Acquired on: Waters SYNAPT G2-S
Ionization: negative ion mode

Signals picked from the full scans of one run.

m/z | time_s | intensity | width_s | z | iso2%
792.762 | 681 | 2.2e2 | 25 | - | -
848.721 | 684 | 5.6e2 | 53 | - | -
364.869 | 684 | 5.3e2 | 28 | - | -
778.733 | 684 | 5.1e2 | 25 | - | -
516.820 | 684 | 4.1e2 | 84 | - | -
318.952 | 684 | 2.9e2 | 72 | - | -
826.813 | 684 | 2.9e2 | 23 | - | -
832.792 | 684 | 2.7e2 | 36 | - | -
185.006 | 684 | 2.4e2 | 104 | - | -
586.809 | 684 | 2.2e2 | 23 | - | -
177.903 | 684 | 1.4e2 | 36 | - | -
528.898 | 684 | 1.4e2 | 28 | - | -
584.794 | 688 | 7.0e2 | 28 | - | -
128.959 | 688 | 6.6e2 | 136 | - | -
197.991 | 688 | 2.5e2 | 48 | - | -
422.824 | 688 | 1.9e2 | 32 | - | -
800.797 | 688 | 1.7e2 | 33 | - | -
538.880 | 692 | 4.9e2 | 88 | - | -
798.797 | 692 | 4.0e2 | 85 | - | -
321.209 | 692 | 3.9e2 | 49 | - | -
233.972 | 692 | 3.9e2 | 25 | - | -
841.780 | 692 | 3.3e2 | 84 | - | -
358.843 | 692 | 2.8e2 | 36 | - | -
237.035 | 692 | 2.5e2 | 32 | - | -
809.756 | 692 | 2.2e2 | 53 | - | -
810.746 | 692 | 2.0e2 | 28 | - | -
553.863 | 696 | 3.9e2 | 101 | - | -
826.749 | 696 | 2.6e2 | 28 | - | -
756.736 | 696 | 1.7e2 | 16 | - | -
740.842 | 701 | 7.7e2 | 93 | 1 | -
458.867 | 701 | 7.6e2 | 141 | - | -
266.932 | 701 | 3.9e2 | 141 | - | -
364.859 | 701 | 3.6e2 | 89 | - | -
796.700 | 701 | 3.4e2 | 89 | - | -
606.870 | 701 | 3.4e2 | 61 | - | -
432.844 | 701 | 3.1e2 | 56 | - | -
806.782 | 701 | 2.9e2 | 28 | - | -
847.721 | 701 | 2.8e2 | 25 | - | -
732.811 | 701 | 2.4e2 | 65 | - | -
670.772 | 701 | 2.2e2 | 32 | - | -
836.764 | 701 | 1.9e2 | 52 | - | -
664.870 | 701 | 1.7e2 | 28 | - | -
381.230 | 704 | 1.3e3 | 36 | 1 | -
678.807 | 704 | 4.8e2 | 20 | - | -
213.037 | 704 | 3.9e2 | 60 | - | -
789.767 | 704 | 3.7e2 | 49 | - | -
644.760 | 704 | 3.6e2 | 198 | - | -
376.903 | 704 | 3.3e2 | 117 | - | -
350.895 | 704 | 3.2e2 | 53 | - | -
816.775 | 704 | 3.0e2 | 84 | - | -
805.749 | 704 | 2.3e2 | 43 | - | -
537.892 | 704 | 2.2e2 | 23 | - | -
722.776 | 709 | 5.9e2 | 156 | - | -
406.853 | 709 | 5.1e2 | 100 | - | -
292.986 | 709 | 5.0e2 | 129 | - | -
442.894 | 709 | 4.9e2 | 60 | - | -
752.716 | 709 | 4.0e2 | 33 | - | -
600.770 | 709 | 3.7e2 | 45 | - | -
758.815 | 709 | 3.7e2 | 69 | - | -
233.975 | 709 | 2.6e2 | 33 | - | -
376.947 | 709 | 2.2e2 | 32 | - | -
233.157 | 709 | 1.8e2 | 40 | - | -
172.959 | 709 | 1.7e2 | 40 | - | -
157.012 | 712 | 8.1e2 | 125 | - | -
279.163 | 712 | 6.2e2 | 48 | - | -
220.955 | 712 | 4.0e2 | 222 | - | -
574.774 | 712 | 3.8e2 | 129 | - | -
294.182 | 712 | 3.8e2 | 20 | - | -
560.800 | 712 | 3.3e2 | 121 | - | -
808.741 | 712 | 2.5e2 | 45 | - | -
327.127 | 712 | 2.1e2 | 56 | - | -
714.750 | 712 | 2.0e2 | 53 | - | -
818.737 | 712 | 1.5e2 | 43 | - | -
830.747 | 716 | 6.9e2 | 56 | - | -
383.189 | 716 | 6.4e2 | 88 | - | -
271.064 | 716 | 4.5e2 | 157 | - | -
142.928 | 716 | 3.3e2 | 56 | - | -
144.046 | 716 | 3.0e2 | 93 | - | -
353.200 | 716 | 2.9e2 | 40 | - | -
501.847 | 716 | 2.8e2 | 60 | - | -
835.758 | 716 | 2.8e2 | 78 | - | -
203.944 | 716 | 2.4e2 | 23 | - | -
810.758 | 716 | 2.3e2 | 33 | - | -
444.890 | 716 | 2.3e2 | 41 | - | -
798.710 | 716 | 2.1e2 | 88 | - | -
178.051 | 721 | 1.5e3 | 254 | 1 | -
266.905 | 721 | 1.2e3 | 226 | - | -
726.723 | 721 | 4.9e2 | 85 | - | -
364.871 | 721 | 4.4e2 | 20 | - | -
128.036 | 721 | 3.5e2 | 129 | - | -
832.784 | 721 | 3.5e2 | 36 | - | -
805.738 | 721 | 3.3e2 | 32 | - | -
282.907 | 721 | 3.0e2 | 49 | - | -
602.785 | 721 | 2.8e2 | 40 | - | -
410.313 | 721 | 2.2e2 | 56 | - | -
197.992 | 721 | 1.7e2 | 20 | - | -
389.159 | 724 | 3.7e2 | 16 | - | -
724.872 | 724 | 2.7e2 | 40 | - | -
768.702 | 724 | 2.5e2 | 48 | - | -
691.536 | 724 | 2.1e2 | 40 | - | -
637.821 | 729 | 4.4e2 | 93 | - | -
444.934 | 729 | 2.4e2 | 52 | - | -
823.724 | 729 | 1.8e2 | 28 | - | -
342.875 | 729 | 1.6e2 | 43 | - | -
780.731 | 732 | 7.1e2 | 16 | - | -
469.903 | 732 | 5.2e2 | 40 | - | -
338.866 | 732 | 4.1e2 | 129 | - | -
490.815 | 732 | 3.9e2 | 141 | - | -
448.830 | 732 | 3.5e2 | 78 | - | -
768.771 | 732 | 3.1e2 | 40 | - | -
824.759 | 732 | 2.6e2 | 41 | - | -
844.780 | 732 | 2.6e2 | 15 | - | -
730.819 | 732 | 1.9e2 | 35 | - | -
820.713 | 737 | 6.3e2 | 120 | - | -
206.938 | 741 | 9.3e2 | 133 | - | -
654.785 | 741 | 4.6e2 | 33 | - | -
135.895 | 744 | 4.8e2 | 90 | - | -
239.068 | 744 | 4.3e2 | 186 | - | -
280.897 | 744 | 4.1e2 | 41 | - | -
834.748 | 744 | 2.7e2 | 23 | - | -
340.862 | 744 | 2.2e2 | 43 | - | -
724.775 | 744 | 2.1e2 | 40 | - | -
816.815 | 744 | 1.9e2 | 20 | - | -
138.019 | 749 | 4.8e2 | 85 | - | -
822.711 | 749 | 3.9e2 | 80 | - | -
518.818 | 749 | 2.6e2 | 53 | - | -
602.774 | 749 | 2.2e2 | 52 | - | -
278.971 | 749 | 2.2e2 | 36 | - | -
264.880 | 749 | 1.9e2 | 65 | - | -
843.742 | 749 | 1.7e2 | 32 | - | -
736.748 | 752 | 9.2e2 | 104 | - | -
267.901 | 752 | 7.4e2 | 72 | - | -
196.024 | 752 | 5.7e2 | 61 | - | -
656.890 | 752 | 2.8e2 | 36 | - | -
832.755 | 752 | 2.4e2 | 45 | - | -
807.734 | 752 | 2.2e2 | 36 | - | -
491.357 | 757 | 5.3e2 | 65 | - | -
350.892 | 757 | 3.8e2 | 60 | - | -
836.686 | 757 | 3.4e2 | 85 | - | -
848.768 | 757 | 3.4e2 | 80 | - | -
686.737 | 757 | 2.4e2 | 36 | - | -
386.938 | 757 | 1.9e2 | 45 | - | -
844.752 | 757 | 1.8e2 | 40 | - | -
213.015 | 761 | 7.7e2 | 189 | - | -
696.773 | 761 | 5.5e2 | 48 | - | -
356.158 | 761 | 4.5e2 | 60 | - | -
221.914 | 761 | 3.8e2 | 68 | - | -
810.694 | 761 | 2.6e2 | 28 | - | -
447.142 | 761 | 2.1e2 | 20 | - | -
417.899 | 761 | 2.0e2 | 20 | - | -
137.024 | 761 | 1.7e2 | 56 | - | -
425.256 | 765 | 8.2e2 | 28 | - | -
364.866 | 765 | 6.6e2 | 104 | - | -
712.747 | 765 | 5.2e2 | 133 | - | -
183.011 | 765 | 5.2e2 | 28 | - | -
398.880 | 765 | 5.0e2 | 60 | - | -
752.727 | 765 | 4.5e2 | 28 | - | -
341.004 | 765 | 3.3e2 | 133 | - | -
810.682 | 765 | 3.1e2 | 121 | - | -
599.092 | 765 | 2.6e2 | 28 | - | -
417.885 | 765 | 2.6e2 | 60 | - | -
172.942 | 765 | 1.6e2 | 28 | - | -
600.781 | 769 | 5.4e2 | 48 | - | -
121.030 | 769 | 3.9e2 | 144 | - | -
197.991 | 769 | 2.7e2 | 32 | - | -
233.972 | 769 | 2.6e2 | 56 | - | -
432.855 | 772 | 9.9e2 | 96 | - | -
377.160 | 772 | 5.0e2 | 33 | - | -
311.201 | 772 | 4.5e2 | 72 | - | -
209.080 | 772 | 4.3e2 | 85 | - | -
349.911 | 772 | 3.0e2 | 40 | - | -
684.743 | 772 | 2.5e2 | 80 | - | -
212.003 | 772 | 2.2e2 | 33 | - | -
805.618 | 772 | 2.0e2 | 28 | - | -
351.220 | 777 | 9.5e2 | 32 | - | -
280.908 | 777 | 8.6e2 | 141 | - | -
628.786 | 777 | 5.5e2 | 148 | - | -
294.183 | 777 | 3.0e2 | 61 | - | -
263.910 | 777 | 2.9e2 | 40 | - | -
576.775 | 777 | 1.9e2 | 80 | - | -
134.007 | 781 | 7.8e2 | 129 | - | -
224.998 | 781 | 3.0e2 | 105 | - | -
501.856 | 781 | 3.0e2 | 44 | - | -
135.971 | 781 | 2.2e2 | 23 | - | -
129.976 | 785 | 1.4e3 | 72 | - | -
254.908 | 785 | 1.1e3 | 60 | - | -
721.781 | 785 | 5.1e2 | 28 | - | -
642.762 | 785 | 4.7e2 | 181 | - | -
313.175 | 785 | 3.6e2 | 45 | - | -
356.162 | 785 | 3.2e2 | 21 | - | -
710.747 | 789 | 7.8e2 | 88 | - | -
401.910 | 789 | 7.7e2 | 20 | - | -
256.906 | 789 | 6.0e2 | 64 | - | -
502.842 | 789 | 6.0e2 | 77 | - | -
170.944 | 789 | 5.3e2 | 44 | - | -
728.718 | 789 | 4.3e2 | 32 | - | -
307.194 | 789 | 4.1e2 | 72 | - | -
754.729 | 789 | 3.4e2 | 116 | - | -
448.827 | 789 | 3.0e2 | 17 | - | -
812.682 | 789 | 2.8e2 | 57 | - | -
